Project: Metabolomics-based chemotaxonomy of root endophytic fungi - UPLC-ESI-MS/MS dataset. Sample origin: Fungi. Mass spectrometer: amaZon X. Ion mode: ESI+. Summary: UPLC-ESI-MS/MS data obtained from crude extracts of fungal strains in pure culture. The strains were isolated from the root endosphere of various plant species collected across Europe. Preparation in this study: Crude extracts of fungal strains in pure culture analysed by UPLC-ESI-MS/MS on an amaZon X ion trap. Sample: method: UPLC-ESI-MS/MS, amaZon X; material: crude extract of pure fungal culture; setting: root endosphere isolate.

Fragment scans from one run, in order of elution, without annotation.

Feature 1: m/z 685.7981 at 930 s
<x>371.243 387.172 429.242 430.316 431.209 489.295 502.586 515.284 545.354 570.388 571.359 601.431 611.333 612.378 613.372 647.350 649.344 683.426</x>
<rel>12 11 100 29 22 23 12 52 10 10 14 15 30 20 25 19 11 65</rel>

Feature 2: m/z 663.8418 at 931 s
<x>481.235 490.337 495.226 496.232 517.419 549.186 550.296 551.287 552.290 553.335 607.344 608.283 609.238 661.435</x>
<rel>3 4 19 5 3 5 6 64 32 4 100 35 7 9</rel>

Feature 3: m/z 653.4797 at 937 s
<x>255.064 317.214 318.198 319.106 371.214 372.239 373.245 374.224 375.268 403.303 487.345 501.379 503.359 504.469 545.316 609.369 615.444 651.503</x>
<rel>6 100 14 8 14 9 43 10 7 10 7 8 14 6 7 8 7 31</rel>

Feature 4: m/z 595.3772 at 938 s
<x>325.140 338.346 339.245 341.314 342.344 343.221 344.177 367.308 399.231 424.352 450.463 470.183 509.254 557.404 575.431 577.383 578.294 593.492</x>
<rel>72 19 37 30 53 34 16 19 14 17 15 17 18 13 17 53 18 100</rel>

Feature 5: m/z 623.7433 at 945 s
<x>249.155 299.189 325.120 326.145 341.297 343.183 344.189 367.382 375.171 395.362 496.485 511.385 519.399 547.375 587.536 605.413 607.396 621.452</x>
<rel>9 51 100 18 8 38 23 24 9 9 8 10 17 29 8 9 14 51</rel>

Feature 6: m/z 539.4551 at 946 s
<x>197.127 255.090 256.157 269.164 274.188 287.233 311.295 327.151 423.391 424.268 494.353 495.222 497.265 520.426 521.444 522.409 523.468 537.296</x>
<rel>17 100 21 10 10 11 17 12 25 14 17 8 9 20 10 12 17 24</rel>

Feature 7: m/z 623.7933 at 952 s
<x>299.139 325.110 343.148 346.120 349.086 355.221 367.257 369.290 385.178 419.165 469.118 547.290 563.428 564.340 576.714 593.314 607.271 621.468</x>
<rel>53 100 54 9 27 11 19 12 10 17 9 20 16 10 11 10 13 49</rel>

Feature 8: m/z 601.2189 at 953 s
<x>319.201 349.231 460.411 543.434 557.365 583.396 584.455 585.462 599.393</x>
<rel>9 13 3 3 6 9 5 4 100</rel>

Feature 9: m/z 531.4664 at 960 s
<x>253.135 262.214 278.231 280.241 349.190 435.410 493.330 494.407 495.457 496.379 498.436 504.437 512.466 514.465 515.468 529.409</x>
<rel>7 3 3 5 6 4 14 12 4 7 3 6 5 100 35 4</rel>

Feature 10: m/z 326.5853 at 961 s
<x>141.141 151.065 158.941 167.070 173.084 184.231 185.120 199.120 209.053 241.148 249.210 255.085 269.147 289.147 302.710 307.022 308.058 310.084</x>
<rel>11 7 20 13 9 100 12 16 8 16 8 16 9 18 9 10 8 10</rel>

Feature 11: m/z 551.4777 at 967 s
<x>296.281 297.269 298.271 302.115 325.323 327.260 385.681 437.393 463.273 491.318 507.482 509.294 532.524 533.459 534.620 535.303 549.431 549.675</x>
<rel>60 63 98 38 42 32 36 62 49 44 36 52 72 51 31 37 100 77</rel>

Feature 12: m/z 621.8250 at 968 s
<x>255.105 299.180 325.277 341.272 343.141 367.243 373.261 395.246 396.105 433.212 509.231 511.361 554.491 560.346 601.397 602.534 603.300 605.184</x>
<rel>18 100 49 14 80 26 12 23 12 11 10 9 10 26 12 15 23 10</rel>

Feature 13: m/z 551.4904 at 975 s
<x>185.152 295.167 296.303 297.336 301.098 311.253 313.392 332.366 343.181 394.127 397.260 425.107 465.236 466.181 507.110 532.281 533.342 534.300</x>
<rel>56 33 52 32 33 34 31 39 36 45 33 69 100 47 40 69 66 58</rel>

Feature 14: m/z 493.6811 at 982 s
<x>269.144 381.249 382.239 383.264 474.558 475.421 476.449</x>
<rel>13 100 23 4 4 5 9</rel>

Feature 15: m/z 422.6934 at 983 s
<x>120.127 134.109 135.125 148.123 170.111 195.096 210.160 296.180 322.255 323.228 336.268 337.244 338.276 350.251 351.318 377.225</x>
<rel>3 60 5 16 5 5 3 20 10 4 100 62 13 11 8 6</rel>

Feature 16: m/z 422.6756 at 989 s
<x>134.142 148.150 296.179 322.246 336.258 337.279 350.284 351.271</x>
<rel>31 12 4 10 100 42 9 7</rel>

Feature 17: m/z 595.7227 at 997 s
<x>264.274 299.108 325.143 326.167 338.361 342.299 343.340 349.252 509.209 524.480 525.342 576.160</x>
<rel>3 7 100 23 6 14 4 5 4 5 8 5</rel>

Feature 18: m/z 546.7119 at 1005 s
<x>252.252 276.212 294.214 336.323 462.419 510.456 511.454 518.542 527.439 528.464 529.467 530.412</x>
<rel>6 3 10 5 6 7 3 4 3 100 36 8</rel>

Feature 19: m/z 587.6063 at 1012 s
<x>294.201 295.319 317.144 335.180 336.155 445.265 446.178 474.342 475.239 476.214 530.320 531.295 532.276 543.471 567.452 569.475 570.446 585.352</x>
<rel>4 3 5 66 11 9 5 45 21 4 100 45 9 9 7 3 5 5</rel>

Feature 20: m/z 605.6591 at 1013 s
<x>247.271 323.200 337.282 419.317 437.160 489.338 493.471 495.203 519.366 541.419 559.276 565.517 582.570 586.435 587.392 588.371 589.214 603.319</x>
<rel>40 30 47 36 47 34 53 30 32 52 70 38 30 42 50 58 31 100</rel>

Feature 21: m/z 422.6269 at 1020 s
<x>134.152 148.163 195.104 296.201 322.269 323.334 336.253 337.237 338.217 350.244 351.260 352.314 359.135 364.272 376.855 377.175 404.411 405.185</x>
<rel>6 12 20 4 12 5 100 25 6 12 8 3 3 3 6 14 3 3</rel>

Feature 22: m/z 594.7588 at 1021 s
<x>264.282 265.260 282.292 283.321 296.305 297.325 324.267 325.213 338.310 339.330 342.289 343.264 344.385 534.460 535.453 576.555 577.485</x>
<rel>23 8 11 4 25 4 19 8 100 19 57 11 3 6 3 20 9</rel>

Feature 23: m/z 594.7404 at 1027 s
<x>264.252 265.279 282.278 296.270 297.261 324.310 325.151 338.317 339.333 342.293 343.304 344.168 516.581 534.490 535.507 576.442 577.428 578.401</x>
<rel>13 9 11 25 5 24 5 100 32 54 8 5 6 5 6 19 8 4</rel>

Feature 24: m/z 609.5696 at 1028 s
<x>285.264 299.125 311.103 325.151 326.204 332.252 343.163 354.234 354.995 356.045 537.453 539.433 551.344 576.147 590.424 592.316 593.211 607.416</x>
<rel>7 14 14 100 12 10 10 10 12 8 7 6 6 6 7 9 6 31</rel>

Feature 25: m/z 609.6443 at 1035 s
<x>185.170 249.991 299.123 311.098 325.151 326.062 353.290 354.353 355.022 355.290 356.024 367.125 367.314 479.207 525.098 564.272 591.320 607.539</x>
<rel>20 14 15 54 78 25 12 16 35 13 30 16 27 13 15 13 24 100</rel>

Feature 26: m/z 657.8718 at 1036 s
<x>319.237 321.228 322.203 343.114 375.190 377.231 383.345 459.225 487.306 546.390 573.261 595.381 613.541 623.465 624.406 639.474 653.468 655.409</x>
<rel>57 100 12 6 29 37 5 8 12 8 5 5 6 14 6 7 5 13</rel>

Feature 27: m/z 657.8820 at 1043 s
<x>319.184 320.218 321.211 322.233 343.203 375.252 376.180 377.289 378.251 459.180 500.352 572.304 596.479 599.239 623.419 639.407 640.375 641.364</x>
<rel>100 8 86 18 8 52 8 61 9 11 15 10 16 9 23 12 8 14</rel>

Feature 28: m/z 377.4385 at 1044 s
<x>157.172 183.121 195.117 197.205 199.176 211.203 237.084 251.197 252.175 253.178 269.141 283.220 293.192 294.262 297.196 298.204 307.208 311.322</x>
<rel>5 15 5 8 6 6 8 34 9 31 6 16 100 23 13 7 15 8</rel>

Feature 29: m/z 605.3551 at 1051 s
<x>265.214 335.224 380.171 437.198 456.725 465.241 541.518 559.032 559.347 574.680 584.571 585.445 586.482 587.343 588.341 591.431 603.323 603.509</x>
<rel>50 28 24 31 32 23 22 25 79 32 27 56 39 51 23 22 100 30</rel>

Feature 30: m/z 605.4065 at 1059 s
<x>351.161 353.150 484.248 493.050 508.156 517.504 541.356 558.919 559.387 576.420 581.350 581.793 587.223 588.506 594.788 596.115 596.611 603.490</x>
<rel>51 44 37 39 39 45 34 44 40 47 34 47 33 91 34 32 37 100</rel>

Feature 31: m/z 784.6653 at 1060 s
<x>502.345 503.304 504.376 527.307 529.308 601.332 758.319 759.422 760.938 762.701 763.512 777.779 778.057 778.486 778.830 779.545 780.203 781.523</x>
<rel>36 68 39 59 42 40 39 34 36 56 42 39 54 81 68 100 41 47</rel>

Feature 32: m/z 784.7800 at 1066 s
<x>499.192 501.243 503.359 504.469 523.316 527.304 599.438 645.141 736.357 738.148 763.184 767.229 773.784 775.294 779.609 780.819 781.186 781.484</x>
<rel>26 56 32 56 25 26 40 41 48 34 37 100 29 58 39 32 30 37</rel>

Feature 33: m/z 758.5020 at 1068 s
<x>501.381 502.442 502.992 503.305 587.408 588.182 664.363 715.402 716.396 737.452 738.468 738.603 739.491 740.419 754.509 754.849 755.132 755.497</x>
<rel>40 36 25 49 25 33 35 28 20 40 100 31 54 25 32 19 22 47</rel>

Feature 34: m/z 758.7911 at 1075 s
<x>415.922 503.055 503.457 573.477 576.551 588.149 642.259 664.313 710.347 711.428 712.411 715.674 717.383 737.862 738.495 739.508 741.576 756.505</x>
<rel>12 23 14 14 17 15 18 28 24 11 13 12 13 11 100 38 21 18</rel>

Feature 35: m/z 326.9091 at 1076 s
<x>133.116 159.055 186.239 187.231 231.272 243.851 244.877 245.055 262.741 271.084 279.258 280.197 283.834 303.811 307.208 308.201 310.297 325.180</x>
<rel>7 11 100 12 8 9 24 12 10 12 11 11 12 7 11 10 12 13</rel>

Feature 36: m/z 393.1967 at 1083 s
<x>267.172 268.101 269.146 281.143 282.163 285.105 323.394 335.114 335.803 337.769 348.210 348.835 350.947 371.691 372.088 374.190 376.360 379.084</x>
<rel>46 100 33 20 31 20 25 21 27 30 21 27 23 41 20 21 22 22</rel>

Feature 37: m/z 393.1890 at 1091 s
<x>148.992 209.109 243.085 243.978 251.088 267.096 268.176 279.040 281.237 283.129 309.164 322.710 346.710 347.948 366.988 368.773 370.682 376.276</x>
<rel>47 26 39 25 23 48 100 46 60 48 26 22 27 68 35 26 34 46</rel>

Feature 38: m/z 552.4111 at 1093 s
<x>359.878 361.887 362.917 455.229 471.674 473.829 491.096 491.365 491.848 492.223 492.512 493.330 493.803 494.477 495.443 522.852 523.399 523.763</x>
<rel>15 100 22 10 7 9 14 8 20 12 8 14 11 8 7 9 15 9</rel>

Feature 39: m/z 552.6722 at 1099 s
<x>359.885 361.894 362.858 474.476 474.938 490.473 490.688 491.356 491.588 491.834 492.146 492.685 493.133 493.334 495.531 523.251 523.876 524.282</x>
<rel>10 100 18 12 11 10 9 12 9 11 15 9 9 10 9 15 16 9</rel>

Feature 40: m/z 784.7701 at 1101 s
<x>390.865 570.085 595.950 600.256 678.273 684.597 685.455 686.538 721.144 733.941 737.436 738.498 738.800 745.808 751.459 755.523 761.533 762.305</x>
<rel>19 22 20 20 18 100 52 41 17 17 31 25 28 75 20 41 41 38</rel>

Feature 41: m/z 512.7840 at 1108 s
<x>455.121 471.706 473.763 485.251 485.809 486.385 487.239 489.565 490.488 491.027 492.102 493.117 493.546 495.878 504.709 505.491 508.947 511.155</x>
<rel>46 36 33 30 59 31 29 45 35 44 52 58 56 46 28 28 33 100</rel>

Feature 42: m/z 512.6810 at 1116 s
<x>471.665 474.332 474.701 481.750 485.799 486.263 487.219 488.575 488.923 490.746 491.791 493.314 493.554 494.160 494.667 496.417 502.444 511.181</x>
<rel>44 48 50 51 47 54 65 61 46 41 76 42 38 88 60 57 46 100</rel>

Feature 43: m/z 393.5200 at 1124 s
<x>241.959 267.161 268.107 269.220 276.952 281.130 329.982 345.912 346.927 347.872 348.939 350.827 364.991 370.695 371.384 375.379 376.048 391.759</x>
<rel>33 64 64 57 50 84 36 51 56 100 52 65 37 35 44 35 73 41</rel>

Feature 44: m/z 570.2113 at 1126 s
<x>361.867 362.832 363.929 378.895 510.732 511.148 511.674 512.680 518.588 525.220 525.782 526.841 527.175 527.557 535.748 543.367 547.194 552.653</x>
<rel>100 9 5 6 12 6 9 18 5 6 21 5 5 6 4 6 4 8</rel>

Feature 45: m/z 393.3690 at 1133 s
<x>149.098 238.172 268.206 269.172 281.348 320.752 330.015 334.095 335.090 346.958 347.886 352.057 352.866 371.817 373.375 376.186 377.233 383.239</x>
<rel>32 35 100 65 35 27 46 51 30 55 38 31 25 35 24 30 45 27</rel>

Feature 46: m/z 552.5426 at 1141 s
<x>361.873 445.913 491.110 491.680 493.211 494.042 494.344 496.603 497.606 501.175 504.941 506.951 529.363 531.084 534.246 535.679 541.147 547.759</x>
<rel>100 22 29 25 45 31 21 27 43 20 21 27 27 21 31 31 35 21</rel>

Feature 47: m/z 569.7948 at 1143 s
<x>329.053 361.819 378.897 442.989 453.548 488.490 494.504 517.147 523.647 529.741 547.896 549.336 551.428 551.684 552.088 552.710 553.208 561.958</x>
<rel>20 100 27 16 12 15 33 60 96 20 34 45 42 79 27 38 12 17</rel>

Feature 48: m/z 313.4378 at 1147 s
<x>123.078 136.991 159.147 166.209 173.178 187.144 188.990 189.212 214.116 229.116 230.147 239.215 241.209 253.116 255.228 255.835 257.284 291.728</x>
<rel>76 41 30 18 21 50 17 41 32 49 19 33 20 27 37 31 100 18</rel>

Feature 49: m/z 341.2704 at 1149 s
<x>123.020 191.084 200.094 215.053 223.032 228.838 229.157 237.271 243.209 267.180 268.085 285.250 294.897 295.866 296.741 305.272 319.960 324.329</x>
<rel>10 18 16 26 85 26 10 10 15 23 29 58 18 55 27 100 17 10</rel>

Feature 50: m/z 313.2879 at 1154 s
<x>101.140 123.125 193.928 201.147 211.866 238.959 251.209 255.178 257.291 257.771 268.302 271.272 285.303 292.709 293.772 295.020 296.709 300.334</x>
<rel>38 100 31 49 29 20 36 47 90 15 15 29 43 50 36 16 23 50</rel>

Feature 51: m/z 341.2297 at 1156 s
<x>111.084 117.028 121.147 193.240 201.210 201.928 228.996 241.115 276.116 285.183 286.272 295.754 304.334 319.959 322.053 323.085 323.277 326.366</x>
<rel>18 50 18 29 46 50 26 55 47 100 20 43 34 23 41 20 22 21</rel>

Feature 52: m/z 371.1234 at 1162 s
<x>111.082 129.078 147.092 148.131 180.116 240.966 241.751 259.091 271.991 287.022 297.190 335.149 347.745 348.179 348.986 349.981 353.366 354.977</x>
<rel>30 100 39 12 13 17 17 100 14 30 23 12 20 10 15 18 11 22</rel>

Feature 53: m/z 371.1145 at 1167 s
<x>111.150 128.996 147.062 233.116 237.022 241.110 259.029 259.198 285.241 307.241 310.089 324.785 347.662 349.053 351.866 352.726 354.207 356.085</x>
<rel>38 79 93 23 18 43 100 35 24 14 21 20 30 30 19 29 17 20</rel>

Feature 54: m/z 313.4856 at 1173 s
<x>123.164 131.053 139.084 145.067 170.990 173.115 182.115 243.145 257.304 258.084 263.241 272.772 282.177 292.864 295.169 296.296 306.928 310.834</x>
<rel>59 87 14 29 12 17 52 12 100 18 48 19 20 14 75 51 21 31</rel>

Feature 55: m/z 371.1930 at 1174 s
<x>111.151 129.068 130.115 147.021 240.950 255.273 258.214 258.890 259.150 259.319 324.760 347.701 347.871 348.786 349.811 352.730 355.116 356.133</x>
<rel>67 100 20 86 29 15 17 23 44 30 29 46 24 14 19 29 14 35</rel>
